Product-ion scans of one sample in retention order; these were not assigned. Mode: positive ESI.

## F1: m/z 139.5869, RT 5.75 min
> 117.0476  337
> 115.0108  212
> 113.0934  259
> 108.0399  999
> 102.9665  240
> 97.0317  328
> 97.0088  443
> 84.9610  637

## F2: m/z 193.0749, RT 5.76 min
> 193.0711  999
> 179.0219  519
> 175.1003  805
> 175.0622  651
> 173.0542  713
> 167.0732  713
> 152.0915  891
> 135.1036  844
> 135.0309  542
> 133.0679  108
> 133.0100  767
> 132.1226  627

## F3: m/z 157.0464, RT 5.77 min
> 157.0463  999
> 139.1080  79
> 138.9884  35
> 128.0733  38
> 126.0608  119
> 126.0450  111
> 125.0530  245
> 117.0497  102
> 116.8503  59
> 116.1207  54
> 115.9543  47
> 115.0063  56
> 114.0465  194
> 107.0428  80
> 105.0372  111
> 102.0926  132
> 96.0333  196

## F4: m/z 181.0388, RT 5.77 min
> 181.0383  999
> 163.0227  120
> 141.0546  81
> 139.0511  199
> 139.0376  231
> 138.9934  354
> 103.1109  101
> 97.0066  118
> 84.9589  317

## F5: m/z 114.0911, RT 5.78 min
> 114.1686  91
> 114.0924  999
> 113.9500  107
> 113.3503  58
> 113.2233  42
> 113.0689  300

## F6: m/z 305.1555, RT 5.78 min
> 305.1539  999
> 303.1898  198
> 253.9101  344
> 243.1019  108
> 227.0672  190
> 220.1401  265
> 217.9594  263
> 215.1317  138
> 209.1091  271
> 191.0156  227
> 187.0249  211
> 107.0714  406

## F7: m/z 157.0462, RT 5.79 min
> 157.0460  999
> 153.0553  47
> 151.0310  126
> 148.9848  48
> 135.0450  99
> 134.0584  28
> 128.0558  87
> 126.0692  80
> 125.0517  124
> 121.0245  29
> 117.0501  185
> 116.0500  292
> 115.0086  55
> 114.0434  86
> 108.0413  86
> 107.0420  63
> 105.0390  118
> 96.0316  114

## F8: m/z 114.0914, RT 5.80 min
> 114.0920  999
> 114.0685  133
> 113.0579  69

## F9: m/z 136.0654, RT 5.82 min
> 133.0155  407
> 125.0565  482
> 118.9426  290
> 116.9948  275
> 116.0520  652
> 109.0752  196
> 108.9586  290
> 105.0369  999

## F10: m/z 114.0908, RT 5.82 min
> 114.0922  999

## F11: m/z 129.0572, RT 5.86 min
> 115.0053  999

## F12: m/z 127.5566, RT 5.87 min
> 125.0519  999
> 116.0576  165
> 115.0068  617
> 111.0546  417
> 99.0527  913
> 87.0283  773

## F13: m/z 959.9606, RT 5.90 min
> 959.9630  999
> 957.9879  102
> 934.2953  214
> 921.9955  100
> 886.9388  116
> 866.6682  237
> 857.0120  128
> 841.3380  139
> 772.7562  139
> 704.9586  139
> 656.8397  174
> 617.0115  107
> 604.7288  153
> 599.7061  277
> 506.3141  251
> 483.0234  202
> 472.7728  130
> 369.8107  200
> 351.8297  137
> 345.9515  165
> 311.1562  174
> 268.9987  163

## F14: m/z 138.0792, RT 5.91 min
> 138.0802  396
> 133.0142  435
> 115.9956  405
> 115.0224  370
> 115.0051  306
> 105.0370  999
> 102.9688  146
> 97.0073  289
> 84.9604  456
> 81.0332  284

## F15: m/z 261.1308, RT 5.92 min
> 261.1308  999
> 221.0699  80
> 221.0562  65
> 219.0825  93
> 219.0488  134
> 201.0413  76
> 200.1100  103
> 197.1427  89
> 196.0173  72
> 195.0023  82
> 185.0995  87
> 184.1013  196
> 183.0891  81
> 181.0353  90
> 181.0123  82
> 180.0090  70
> 179.0179  733
> 177.0245  88
> 176.9769  170
> 159.9708  75
> 141.9664  138
> 88.9330  104

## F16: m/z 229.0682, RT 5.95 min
> 229.0690  999
> 210.9889  430
> 209.1876  347
> 183.1133  225
> 180.8236  53
> 171.0097  261
> 88.9675  199

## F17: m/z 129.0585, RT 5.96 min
> 113.3045  999

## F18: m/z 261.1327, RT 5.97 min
> 261.1327  999
> 237.0333  92
> 220.9385  66
> 219.1197  90
> 214.9236  70
> 203.0247  82
> 199.9864  75
> 197.0343  65
> 194.9951  83
> 184.9459  66
> 184.0988  308
> 179.0208  135
> 178.9910  92
> 176.9791  83
> 174.0042  66
> 167.0759  64
> 162.0173  63
> 157.9742  73
> 156.9969  76
> 143.0020  77
> 141.9599  76
> 117.0375  88

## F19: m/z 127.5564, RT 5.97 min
> 109.0618  999

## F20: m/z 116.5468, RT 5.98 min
> 97.9914  999

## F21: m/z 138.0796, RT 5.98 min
> 134.0102  551
> 133.0293  487
> 133.0173  460
> 117.0544  830
> 115.0067  999
> 114.9909  130
> 102.9707  441
> 97.9877  435
> 97.0242  350
> 97.0057  558
> 95.0148  428

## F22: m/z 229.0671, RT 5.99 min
> 229.0685  999
> 191.0599  17
> 178.0051  103
> 169.1034  161
> 127.0581  142
> 118.9987  138

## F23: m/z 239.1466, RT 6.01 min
> 239.1500  833
> 196.0413  482
> 195.1265  999
> 194.0994  629
> 179.1119  185
> 179.0040  409
> 145.0199  322
> 133.0848  473
> 119.0991  434
> 88.9523  424
> 81.0788  482

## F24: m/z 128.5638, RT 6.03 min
> 121.1354  999
> 111.0835  869

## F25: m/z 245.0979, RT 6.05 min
> 245.0990  999
> 243.1133  139
> 225.1795  182
> 205.1067  152
> 204.0171  149
> 203.0294  154
> 163.0573  46
> 162.0090  158
> 158.0479  128
> 148.0926  165
> 105.0721  182
> 97.1100  45
> 84.9601  126

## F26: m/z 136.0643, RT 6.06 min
> 117.0231  999

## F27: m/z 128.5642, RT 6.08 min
> 111.3487  532
> 84.0811  999

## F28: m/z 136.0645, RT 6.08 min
> 125.0581  999
> 105.0395  874
> 105.0061  73
> 78.0231  340

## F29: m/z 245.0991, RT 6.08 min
> 245.0997  999
> 230.0682  136
> 223.0896  182
> 181.0371  111
> 143.9982  184
> 130.0480  138
> 100.9877  140

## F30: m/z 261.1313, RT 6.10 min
> 261.1307  999
> 252.9863  79
> 237.0918  93
> 237.0368  74
> 227.1257  128
> 219.0237  48
> 218.9876  93
> 218.1205  109
> 201.0040  78
> 194.9984  153
> 183.0911  116
> 179.0235  384
> 177.9834  72
> 176.9766  122
> 164.9267  92
> 163.0250  103
> 161.0173  141
> 159.9669  158
> 159.9433  112
> 155.0031  94
> 90.9472  47
> 84.9507  113

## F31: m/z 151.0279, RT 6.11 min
> 151.0250  999
> 135.0368  342
> 134.1025  369
> 134.0595  214
> 133.0190  754
> 117.9662  120
> 115.0090  385
> 111.0380  140
> 103.9531  70
> 97.9906  268

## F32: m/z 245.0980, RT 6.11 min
> 245.0981  999
> 241.0300  213
> 230.9109  190
> 223.0841  149
> 223.0477  119
> 203.0261  137
> 171.0034  160
> 163.0332  296
> 120.0849  172
> 89.0574  188

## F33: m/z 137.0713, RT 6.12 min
> 135.0022  76
> 119.0189  42
> 116.0501  318
> 114.9818  220
> 107.0435  258
> 105.0389  999
> 96.0345  160
> 87.0303  283
> 78.0188  209

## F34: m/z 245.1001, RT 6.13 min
> 245.0977  999
> 227.2026  153
> 203.0278  172
> 197.0931  192
> 194.1293  72
> 191.1632  157
> 186.0916  155
> 183.0149  55
> 162.0123  183
> 161.9785  148
> 161.0127  177
> 143.1177  129
> 134.0579  39
> 124.0972  183
> 119.0006  157

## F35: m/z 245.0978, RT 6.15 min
> 245.0988  999
> 223.0518  151
> 185.1259  190
> 181.0378  89
> 171.0714  141
> 163.0202  144
> 162.1522  73
> 144.0228  106
> 125.9848  255
> 85.0355  33
> 84.9734  68

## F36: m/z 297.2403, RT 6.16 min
> 297.2378  999
> 295.2397  203
> 295.1459  45
> 283.0496  218
> 270.9253  176
> 257.0465  248
> 240.1478  284
> 236.1661  161
> 232.0049  395
> 215.0242  308
> 212.1377  302
> 199.0782  332
> 194.1329  401
> 172.1233  248
> 145.0894  311
> 141.0911  200
> 114.0984  386
> 95.0540  209

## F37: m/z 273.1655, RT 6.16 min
> 273.1670  999
> 271.1555  369
> 254.2581  360
> 249.0269  426
> 240.1355  284
> 236.9672  298
> 232.0272  320
> 231.1135  293
> 231.0252  457
> 225.0998  262
> 221.8679  275
> 221.1444  533
> 195.0142  515
> 194.1347  670
> 190.9704  244
> 186.1234  84
> 170.9629  555
> 160.9362  284
> 152.9863  351
> 145.9141  80
> 123.1161  373
> 100.9724  262

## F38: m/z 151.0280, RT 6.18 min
> 141.0713  61
> 139.0170  199
> 133.0167  999
> 89.0624  144

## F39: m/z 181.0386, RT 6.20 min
> 181.0364  999
> 164.0288  240
> 163.0249  274
> 162.0046  154
> 157.0256  200
> 147.0825  252
> 139.0551  781
> 138.9909  234
> 138.0921  34
> 111.0635  230
> 100.0768  292
> 99.0034  252
> 97.9929  286
> 97.0072  184
> 84.9578  184
> 80.0194  289

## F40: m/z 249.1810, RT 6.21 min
> 249.1811  999
> 241.0141  346
> 233.0987  162
> 220.9380  251
> 217.0980  427
> 205.1386  64
> 193.1396  268
> 166.0957  42
> 152.9476  275
> 152.1100  388
> 143.9946  222
> 84.9600  318

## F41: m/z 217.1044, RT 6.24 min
> 217.1035  999
> 209.0663  8
> 176.0587  97
> 157.0431  54
> 145.9875  53
> 115.0113  71

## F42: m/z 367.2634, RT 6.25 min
> 367.2642  999
> 365.3582  185
> 365.2779  157
> 365.2466  133
> 308.2141  118
> 306.9109  260
> 304.8050  39
> 303.8355  69
> 289.1617  157
> 286.0766  45
> 285.0525  195
> 284.9171  202
> 275.3256  30
> 254.0827  155
> 249.1876  107
> 242.9407  161
> 233.0688  185
> 212.8957  112

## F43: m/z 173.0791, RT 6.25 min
> 173.0798  999
> 169.0379  119
> 151.0265  194
> 146.0617  92
> 134.9676  22
> 133.0056  91
> 119.0646  119
> 116.1031  23
> 116.0524  94
> 115.0060  80
> 113.9666  89
> 111.9838  75
> 83.0787  136

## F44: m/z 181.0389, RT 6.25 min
> 181.0376  999
> 176.0676  160
> 165.8403  24
> 163.0748  145
> 163.0202  118
> 159.9563  116
> 159.0212  41
> 145.0137  113
> 139.0548  141
> 120.0414  165
> 108.0378  163
> 100.0469  173
> 99.0531  150
> 84.9606  285

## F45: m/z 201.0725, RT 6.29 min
> 201.0729  999
> 195.0869  63
> 161.0142  163
> 159.9671  159
> 151.0279  101
> 126.9759  62

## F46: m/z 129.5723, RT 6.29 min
> 114.0441  999
> 113.9616  860
> 99.0333  430
> 96.0354  795
> 75.0195  881

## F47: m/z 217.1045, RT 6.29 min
> 217.1030  999
> 194.0699  63
> 191.0634  116
> 175.1008  92
> 164.9820  62
> 160.9921  96
> 158.0411  85
> 157.0479  81
> 130.0004  83

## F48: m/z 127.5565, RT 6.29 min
> 109.8927  194
> 108.0391  999
> 98.3772  175

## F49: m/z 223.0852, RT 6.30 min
> 209.0973  98
> 199.0472  159
> 183.0162  195
> 181.0391  999
> 168.0638  167
> 165.0066  214
> 163.0258  397
> 161.0444  149
> 145.0191  205
> 138.9925  185
> 133.0839  53
> 128.9835  171
> 99.0006  126

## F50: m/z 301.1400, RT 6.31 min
> 301.1434  999
> 299.1734  53
> 283.2604  77
> 283.1944  134
> 283.1701  214
> 271.9225  17
> 260.9596  30
> 255.1538  85
> 244.1108  40
> 229.0240  71
> 212.1447  104
> 174.9795  69
> 87.0426  88

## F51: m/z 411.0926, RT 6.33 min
> 411.0922  999
> 379.0766  72
> 377.2932  57
> 369.9614  50
> 368.8833  187
> 368.7607  112
> 368.2806  33
> 363.6542  59
> 356.7584  17
> 350.2744  75
> 335.2235  41
> 330.1986  40
> 315.8479  73
> 311.8731  82
> 307.0985  55
> 303.8813  60
> 290.9980  71
> 278.1154  58
> 255.1575  64
> 206.1629  90
> 174.1342  52
> 170.0844  92

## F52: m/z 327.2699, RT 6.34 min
> 327.2697  999
> 325.2720  430
> 316.0286  87
> 312.1019  52
> 311.8358  47
> 309.2600  120
> 307.2194  172
> 291.2592  137
> 289.1293  222
> 277.0820  190
> 252.7536  45
> 243.2153  210
> 235.1509  152
> 188.1452  155
> 177.1582  55
> 81.0684  277

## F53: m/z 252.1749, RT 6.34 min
> 235.0573  207
> 234.0490  219
> 221.1602  402
> 221.0057  363
> 210.1259  289
> 209.0289  492
> 207.1781  43
> 193.9461  343
> 193.0311  222
> 191.0214  308
> 183.0155  371
> 181.0439  999
> 176.1124  367
> 170.9852  414
> 166.9555  207
> 150.9874  386
> 139.0729  222
> 120.9865  207

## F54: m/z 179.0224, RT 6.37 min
> 179.0201  999
> 163.0257  482
> 162.0150  503
> 161.0079  523
> 160.0363  482
> 156.0332  482
> 150.1138  761
> 143.0028  680
> 136.9519  707
> 108.9661  367

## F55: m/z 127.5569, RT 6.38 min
> 115.0056  999

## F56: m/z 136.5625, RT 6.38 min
> 134.0644  362
> 125.0535  999
> 120.0408  172
> 110.0925  203
> 105.0381  396
> 96.0346  303
> 95.0159  227
> 94.0684  358
> 87.0252  417

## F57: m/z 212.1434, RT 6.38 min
> 212.1469  999
> 197.7922  31
> 196.1258  136
> 195.1499  85
> 195.1209  137
> 175.0909  66
> 172.0293  122
> 152.9700  124
> 151.0498  122
> 130.1204  88

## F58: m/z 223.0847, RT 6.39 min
> 223.0831  160
> 208.1090  78
> 207.1220  147
> 195.1227  126
> 185.1320  215
> 182.0536  210
> 181.0409  999
> 180.0224  165
> 177.0508  150
> 164.1190  110
> 163.0297  427
> 161.0137  128
> 160.9874  175
> 120.9805  214
> 119.9440  163
> 114.9542  191
> 109.1066  132
> 103.9743  100
> 102.9709  106
> 84.9656  225

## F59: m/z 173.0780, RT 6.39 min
> 173.0779  999
> 162.9855  103
> 156.0100  90
> 133.0131  80
> 115.0069  118
> 113.0569  96
> 106.9815  94
> 100.9887  83

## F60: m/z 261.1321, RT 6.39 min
> 261.1294  999
> 243.1930  59
> 243.0134  53
> 238.0257  56
> 221.0647  70
> 219.0369  71
> 218.0320  73
> 209.8595  60
> 203.0601  88
> 202.1182  65
> 194.9907  102
> 179.0245  186
> 173.0845  116
> 167.0611  113
> 163.0361  43
> 161.0121  148
> 140.9577  50

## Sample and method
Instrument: maXis
Sample: method: C18 reverse phase, ESI positive, maXis; run type: blank
Title: Shiseido skin samples
